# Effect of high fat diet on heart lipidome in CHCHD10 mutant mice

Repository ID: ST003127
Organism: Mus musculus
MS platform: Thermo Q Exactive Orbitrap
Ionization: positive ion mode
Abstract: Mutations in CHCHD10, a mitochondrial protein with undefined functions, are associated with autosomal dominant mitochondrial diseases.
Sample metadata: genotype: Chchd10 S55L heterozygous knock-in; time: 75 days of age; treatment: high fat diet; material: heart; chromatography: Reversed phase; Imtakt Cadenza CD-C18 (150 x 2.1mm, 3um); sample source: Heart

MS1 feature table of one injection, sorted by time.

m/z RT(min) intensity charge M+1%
825.5377 16.01 2.1e6 2 96
890.5227 16.01 1.1e6 - -
446.1198 16.01 1.1e6 - -
818.0553 16.03 1.4e6 2 107
830.0545 16.03 9.6e5 - -
422.7613 16.03 4.4e5 2 79
808.6546 16.05 2.4e6 - -
758.5789 16.05 9.9e5 - -
790.5734 16.07 3.5e6 1 65
569.5409 16.07 2.6e6 - -
904.5898 16.07 1.2e6 1 65
627.5350 16.09 1.1e6 - -
780.5169 16.09 8.3e5 - -
924.2674 16.13 5.8e5 - -
480.5491 16.15 1.2e6 1 30
816.5892 16.15 8.8e5 - -
897.5440 16.15 6.0e5 - -
851.6024 16.15 3.6e5 - -
911.5610 16.17 5.5e6 1 57
764.5552 16.17 4.4e6 1 51
933.5448 16.17 4.2e6 1 51
870.5369 16.17 2.8e6 1 54
633.5087 16.17 1.8e6 1 51
802.5935 16.17 1.7e6 1 58
599.5021 16.17 1.5e6 1 48
716.5588 16.17 9.2e5 - -
388.3415 16.17 6.8e5 - -
913.5257 16.19 1.5e6 1 64
864.6190 16.19 9.0e5 - -
784.4862 16.19 8.9e5 - -
615.4992 16.19 6.5e5 - -
887.5615 16.19 4.5e5 - -
638.4992 16.19 3.2e5 - -
778.4775 16.20 1.3e6 1 53
939.5401 16.20 7.7e5 - -
949.5131 16.20 6.2e5 - -
678.5273 16.20 5.0e5 1 54
678.5641 16.20 3.5e5 - -
696.4931 16.22 1.2e6 1 42
841.5570 16.22 8.2e5 - -
532.4104 16.22 7.5e5 - -
655.4909 16.22 6.0e5 1 38
717.5611 16.22 4.0e5 - -
338.3411 16.22 3.5e5 - -
714.5066 16.24 2.0e6 1 47
826.5946 16.24 1.1e6 1 65
810.4792 16.24 9.7e5 1 47
776.5817 16.24 8.6e5 - -
778.5369 16.24 6.1e5 - -
955.5245 16.24 5.4e5 - -
786.5015 16.24 4.5e5 - -
429.3717 16.24 3.4e5 - -
553.3882 16.24 3.3e5 - -
794.5086 16.26 5.1e6 1 50
371.3151 16.26 3.7e6 - -
778.5736 16.26 2.0e6 1 51
884.6114 16.26 1.3e6 1 56
816.4868 16.26 5.3e5 - -
798.5953 16.26 4.1e5 - -
668.5454 16.26 3.8e5 - -
792.5890 16.28 5.9e6 1 50
718.5350 16.28 5.0e5 1 42
728.5181 16.30 4.5e6 1 52
862.6222 16.30 5.8e5 - -
814.5705 16.30 4.9e5 - -
802.4907 16.30 4.5e5 - -
744.4942 16.32 1.3e6 1 42
810.5325 16.32 9.0e5 1 57
391.2837 16.32 7.9e5 1 27
912.6363 16.32 6.6e5 - -
777.0554 16.32 5.7e5 - -
816.5484 16.32 5.2e5 - -
743.5313 16.34 1.9e6 - -
522.5971 16.34 1.8e6 1 44
1077.3419 16.34 1.2e6 2 123
726.0585 16.34 1.2e6 - -
793.5469 16.34 1.1e6 - -
722.5468 16.34 9.7e5 2 81
787.5257 16.34 7.3e5 - -
795.5692 16.36 1.4e6 - -
372.3184 16.38 1.2e6 - -
722.5105 16.38 5.7e5 - -
652.5136 16.38 4.8e5 - -
276.9338 16.38 4.2e5 - -
704.4942 16.40 1.6e6 - -
818.6051 16.40 9.3e5 1 54
796.5836 16.42 3.2e6 1 53
794.5662 16.42 2.6e6 - -
752.5204 16.42 1.4e6 1 49
812.5405 16.42 7.7e5 - -
685.5636 16.42 7.2e5 - -
722.5861 16.42 7.0e5 - -
704.4767 16.42 6.9e5 - -
704.6764 16.42 6.5e5 - -
861.5355 16.44 7.4e5 - -
752.5561 16.46 1.3e6 1 67
949.5085 16.46 7.9e5 - -
575.5018 16.46 6.0e5 - -
766.5723 16.47 3.4e6 - -
880.5060 16.47 1.3e6 - -
754.5334 16.47 1.3e6 - -
721.5845 16.47 1.1e6 - -
313.2731 16.47 3.7e5 - -
760.6263 16.49 3.0e6 1 38
874.4942 16.49 2.3e6 1 62
937.6637 16.49 1.2e6 1 74
746.5114 16.51 2.4e6 1 51
740.5571 16.51 1.6e6 - -
577.5179 16.53 2.3e6 1 46
767.5745 16.53 2.1e6 - -
820.5216 16.55 5.2e6 1 45
840.6227 16.57 1.0e6 - -
575.5026 16.61 1.4e6 - -
583.3234 16.67 2.4e6 - -
619.5292 16.67 7.2e5 - -
820.5827 16.68 4.7e6 1 48
645.5441 16.68 3.2e6 1 63
603.5335 16.68 2.3e6 1 28
603.2918 16.68 2.3e6 - -
926.5204 16.68 1.4e6 - -
932.6185 16.70 5.0e6 1 49
880.5888 16.70 2.0e6 - -
869.5516 16.70 1.4e6 - -
988.6819 16.72 2.9e6 - -
904.5139 16.72 2.0e6 - -
361.2730 16.72 1.6e6 - -
341.3043 16.74 4.5e6 1 28
925.5156 16.74 2.5e6 - -
734.5093 16.74 2.3e6 - -
764.4286 16.74 1.7e6 - -
974.6677 16.74 1.6e6 1 64
802.5943 16.74 1.5e6 - -
813.5978 16.74 1.4e6 - -
591.4978 16.74 6.5e5 - -
913.5790 16.76 3.7e6 1 62
830.5650 16.76 2.9e6 - -
865.6412 16.78 2.0e6 1 48
531.4072 16.80 2.1e6 - -
860.6142 16.82 2.0e6 - -
831.5680 16.82 1.9e6 - -
652.5133 16.82 1.4e6 1 47
754.5749 16.82 1.3e6 - -
649.5179 16.84 5.7e6 1 66
802.4750 16.84 1.3e6 - -
891.6543 16.84 1.1e6 - -
391.2835 16.84 1.1e6 - -
716.5668 16.86 8.6e5 - -
742.5747 16.88 2.0e6 - -
763.5838 16.89 2.6e6 - -
762.5266 16.89 1.9e6 - -
780.5863 16.91 1.3e6 - -
796.5247 16.93 3.3e6 - -
774.5433 16.95 2.4e6 - -
758.4362 16.99 3.4e6 - -
722.5119 17.01 3.2e6 1 71
794.5864 17.01 2.7e6 - -
885.5459 17.01 2.4e6 - -
551.5017 17.01 2.1e6 - -
784.7016 17.05 2.7e6 - -
846.5981 17.10 1.8e6 - -
824.5420 17.10 1.1e6 - -
784.4653 17.12 3.0e6 - -
834.5255 17.12 2.4e6 - -
700.2317 17.12 2.0e6 - -
771.5136 17.14 4.3e6 1 45
785.6468 17.14 3.7e6 - -
909.5428 17.14 2.4e6 - -
826.5598 17.16 1.8e6 - -
391.2836 17.16 7.4e5 - -
822.5421 17.18 3.5e6 1 49
835.5259 17.18 1.2e6 - -
734.5612 17.18 9.2e5 - -
860.5418 17.20 1.0e6 - -
727.5735 17.22 2.2e6 1 50
690.5071 17.22 2.1e6 - -
910.5499 17.22 9.8e5 - -
740.6495 17.22 9.2e5 - -
805.5515 17.22 8.6e5 - -
793.5563 17.24 4.7e6 - -
799.5470 17.24 8.9e5 - -
626.5353 17.24 3.6e5 - -
724.5284 17.26 3.0e6 1 51
531.4069 17.26 2.1e6 1 33
778.4761 17.26 1.5e6 - -
815.5728 17.26 1.1e6 - -
830.5662 17.30 5.3e6 1 66
820.5465 17.30 3.7e6 1 37
710.5122 17.30 1.4e6 - -
841.6406 17.30 1.3e6 - -
814.5715 17.30 1.1e6 - -
698.5105 17.30 1.1e6 - -
781.6228 17.30 8.8e5 - -
691.5095 17.30 8.1e5 - -
861.6201 17.32 2.7e6 - -
778.5345 17.32 1.8e6 1 46
652.5519 17.32 1.6e6 - -
798.5340 17.32 9.8e5 - -
700.5711 17.33 4.0e6 1 42
690.5417 17.33 2.5e6 - -
846.5416 17.33 1.6e6 - -
499.5206 17.35 1.0e6 - -
804.4932 17.37 2.1e6 1 42
785.5273 17.37 1.4e6 - -
635.5228 17.37 1.2e6 - -
682.5600 17.37 1.1e6 - -
744.5551 17.39 2.2e6 1 55
867.6546 17.39 1.8e6 1 49
385.3458 17.39 1.3e6 - -
853.6428 17.39 1.0e6 - -
736.5292 17.39 8.0e5 - -
653.5498 17.41 3.9e6 1 55
775.5925 17.41 3.1e6 - -
749.6152 17.43 5.2e6 1 51
930.6045 17.43 4.5e6 1 54
785.5109 17.43 2.7e6 - -
785.6622 17.43 2.4e6 - -
913.5778 17.43 2.3e6 1 58
850.5560 17.43 1.8e6 - -
785.6468 17.43 1.4e6 - -
651.5330 17.43 1.0e6 - -
731.6035 17.45 1.1e6 - -
751.5994 17.45 8.1e5 - -
911.5601 17.47 5.6e6 1 46
776.5965 17.47 1.5e6 - -
716.5551 17.49 1.9e6 - -
851.5623 17.49 1.3e6 - -
749.5799 17.49 7.0e5 - -
341.3043 17.49 6.9e5 - -
804.5869 17.51 3.2e6 1 50
767.5036 17.51 1.4e6 - -
927.5325 17.51 7.7e5 - -
856.5827 17.51 6.5e5 - -
666.5288 17.53 3.2e6 1 55
766.6310 17.53 2.4e6 - -
554.4776 17.53 6.7e5 - -
771.5709 17.53 6.2e5 - -
818.5663 17.55 2.0e6 1 62
576.5700 17.55 1.4e6 - -
1191.7700 17.55 1.3e6 1 88
339.2890 17.55 3.8e5 - -
814.5698 17.56 2.3e6 - -
738.6212 17.56 1.1e6 - -
641.5501 17.58 1.0e6 - -
391.2836 17.58 8.4e5 - -
594.5819 17.58 7.4e5 - -
774.5892 17.60 3.1e6 - -
918.6864 17.60 1.3e6 - -
429.3722 17.60 8.5e5 - -
754.4773 17.62 1.1e6 - -
918.6063 17.62 1.1e6 1 60
617.5131 17.62 7.8e5 - -
748.4714 17.64 4.1e6 1 56
786.4813 17.64 3.5e6 1 45
888.5658 17.64 1.0e6 - -
848.6138 17.64 8.2e5 - -
932.7153 17.64 3.6e5 - -
804.5514 17.66 1.5e6 1 59
820.5801 17.66 1.1e6 - -
817.6410 17.66 9.0e5 1 69
388.3415 17.66 8.1e5 - -
849.6462 17.68 3.7e6 1 51
508.2815 17.68 2.6e6 1 39
385.2730 17.68 2.5e6 1 33
654.5525 17.68 1.4e6 - -
536.5034 17.68 1.2e6 - -
756.5515 17.68 8.3e5 - -
822.5654 17.68 6.1e5 - -
720.5811 17.68 6.1e5 - -
886.6296 17.70 3.4e6 1 63
526.2922 17.70 2.4e6 1 30
805.6433 17.70 1.9e6 1 43
364.2604 17.70 1.6e6 - -
843.6567 17.70 1.4e6 - -
842.5684 17.70 9.2e5 - -
518.4928 17.72 1.5e6 - -
807.6361 17.74 4.2e6 1 41
860.5428 17.74 1.9e6 1 61
829.6415 17.74 6.2e5 - -
372.3185 17.76 9.4e5 - -
718.5729 17.78 4.8e6 1 47
633.5228 17.78 2.5e6 1 62
812.5005 17.79 2.1e6 1 51
780.4912 17.79 1.2e6 - -
780.6328 17.79 8.8e5 - -
390.2762 17.79 6.5e5 - -
954.6079 17.81 1.6e6 - -
754.5387 17.83 1.5e6 - -
764.5526 17.83 1.2e6 1 39
532.4108 17.83 9.1e5 - -
724.5273 17.85 1.3e6 - -
832.5854 17.87 2.8e6 1 77
592.5380 17.87 2.2e6 - -
780.5736 17.87 1.8e6 - -
834.7526 17.89 3.4e6 - -
591.5332 17.89 3.4e6 - -
834.7290 17.91 4.6e6 - -
625.5193 17.97 3.0e6 - -
577.5189 17.97 2.6e6 - -
788.5140 17.97 2.2e6 - -
845.5887 17.99 1.6e6 - -
872.5525 18.00 5.6e6 - -
800.5554 18.00 3.9e6 1 67
692.5229 18.00 3.0e6 1 48
924.5981 18.02 1.2e6 - -
755.6212 18.02 9.4e5 - -
710.5589 18.04 5.8e6 - -
780.5899 18.04 2.5e6 1 69
833.5854 18.04 8.7e5 - -
688.5646 18.04 7.8e5 - -
570.5470 18.06 3.1e6 1 40
733.5463 18.06 2.9e6 - -
873.5565 18.06 2.7e6 1 60
651.5336 18.06 2.0e6 - -
770.5112 18.06 1.4e6 - -
788.5443 18.06 1.1e6 - -
705.5851 18.06 7.2e5 - -
814.5333 18.08 2.7e6 1 59
892.6545 18.08 1.2e6 - -
703.5753 18.08 9.5e5 - -
628.5377 18.10 9.9e5 - -
717.5891 18.10 9.6e5 - -
886.6271 18.10 6.9e5 - -
796.5258 18.10 6.0e5 - -
806.6045 18.12 2.4e6 1 60
388.3414 18.12 7.2e5 - -
508.5811 18.14 5.8e6 1 46
762.5448 18.14 3.1e6 - -
825.6454 18.14 2.2e6 - -
762.4835 18.14 1.8e6 - -
719.6033 18.14 1.7e6 - -
848.6123 18.14 9.1e5 - -
862.6302 18.16 5.7e6 1 66
862.5559 18.16 1.4e6 - -
361.2731 18.16 1.2e6 - -
730.5384 18.16 9.9e5 - -
583.5078 18.18 4.5e6 1 41
735.6257 18.18 3.7e6 - -
735.4836 18.18 2.1e6 - -
502.2919 18.18 1.5e6 - -
484.2814 18.18 1.5e6 - -
364.2604 18.18 1.2e6 - -
674.5119 18.18 1.1e6 - -
780.5523 18.20 4.1e6 1 49
763.5453 18.20 1.4e6 - -
718.5341 18.20 1.2e6 - -
818.5665 18.22 1.7e6 - -
609.5227 18.23 2.3e6 - -
864.5715 18.23 1.6e6 - -
610.5273 18.23 1.5e6 - -
765.5980 18.23 1.3e6 - -
758.6226 18.23 9.9e5 - -
798.5401 18.25 2.9e6 - -
606.5077 18.25 1.5e6 - -
865.5776 18.27 3.3e6 1 60
780.5890 18.27 3.0e6 - -
753.5862 18.27 3.0e6 - -
820.5802 18.27 1.5e6 - -
882.6059 18.29 4.8e6 1 55
512.5303 18.31 4.6e6 - -
495.5259 18.31 1.2e6 - -
530.5407 18.33 2.7e6 - -
848.5568 18.39 4.6e6 1 29
840.6256 18.41 4.3e6 - -
631.5649 18.46 4.1e6 - -
821.6233 18.46 3.4e6 - -
908.6192 18.46 3.2e6 - -
806.5662 18.46 2.0e6 - -
550.6276 18.46 7.9e5 - -
879.6561 18.48 2.7e6 - -
770.6034 18.50 5.3e6 1 53
862.6306 18.52 3.8e6 - -
830.5066 18.52 3.0e6 - -
369.3516 18.52 1.9e6 - -
894.6759 18.54 2.8e6 - -
797.5896 18.69 5.5e6 - -
849.6155 18.69 4.4e6 - -
748.5234 18.73 3.1e6 - -
781.5584 18.73 2.7e6 - -
609.5244 18.73 2.0e6 - -
702.5455 18.75 3.4e6 - -
798.5956 18.75 2.8e6 - -
692.5202 18.77 4.6e6 1 41
816.5731 18.77 3.6e6 - -
763.5957 18.77 2.6e6 - -
824.5535 18.79 4.8e6 - -
728.5548 18.79 3.5e6 - -
780.5498 18.79 3.4e6 - -
729.5619 18.79 3.2e6 - -
772.5226 18.79 2.5e6 - -
759.6301 18.79 1.6e6 - -
682.5383 18.81 5.0e6 1 45
513.5362 18.81 2.1e6 - -
809.6484 18.83 5.1e6 - -
785.5863 18.83 2.6e6 - -
783.5723 18.83 2.1e6 - -
806.5684 18.83 1.9e6 - -
759.5733 18.83 1.8e6 - -
740.5219 18.83 1.1e6 - -
577.5189 18.85 2.8e6 1 55
632.5232 18.85 5.9e5 - -
